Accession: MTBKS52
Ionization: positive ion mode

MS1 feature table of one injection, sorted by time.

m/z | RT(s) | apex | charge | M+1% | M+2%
581.568 | 975 | 6.5e1 | - | - | -
652.668 | 975 | 5.5e1 | - | - | -
651.642 | 975 | 4.2e1 | - | - | -
670.611 | 975 | 3.9e1 | - | - | -
143.959 | 975 | 3.6e1 | - | - | -
688.651 | 976 | 5.0e1 | - | - | -
659.602 | 976 | 3.9e1 | - | - | -
514.516 | 976 | 3.3e1 | - | - | -
498.888 | 976 | 2.6e1 | - | - | -
521.476 | 976 | 2.5e1 | - | - | -
129.985 | 976 | 2.3e1 | - | - | -
579.556 | 976 | 6.3e1 | - | - | -
570.575 | 976 | 4.1e1 | - | - | -
544.486 | 976 | 3.8e1 | - | - | -
506.465 | 976 | 3.7e1 | - | - | -
598.514 | 976 | 2.9e1 | - | - | -
103.953 | 976 | 2.8e1 | - | - | -
646.616 | 977 | 7.4e1 | - | - | -
647.611 | 977 | 6.2e1 | - | - | -
556.555 | 977 | 4.6e1 | - | - | -
700.647 | 977 | 3.7e1 | - | - | -
509.474 | 977 | 2.9e1 | - | - | -
685.627 | 977 | 2.3e1 | - | - | -
628.179 | 977 | 6.1e1 | - | - | -
633.585 | 977 | 5.0e1 | - | - | -
534.483 | 977 | 5.0e1 | - | - | -
539.531 | 977 | 4.7e1 | - | - | -
906.756 | 977 | 3.7e1 | - | - | -
685.612 | 977 | 3.0e1 | - | - | -
660.621 | 978 | 8.5e1 | - | - | -
624.614 | 978 | 8.2e1 | 1 | 52 | -
662.638 | 978 | 8.0e1 | - | - | -
674.638 | 978 | 6.8e1 | - | - | -
621.591 | 978 | 6.3e1 | - | - | -
510.484 | 978 | 5.8e1 | 1 | 47 | -
635.608 | 978 | 5.6e1 | - | - | -
652.657 | 978 | 5.3e1 | - | - | -
546.489 | 978 | 5.0e1 | - | - | -
497.471 | 978 | 2.3e1 | - | - | -
434.301 | 978 | 2.3e1 | - | - | -
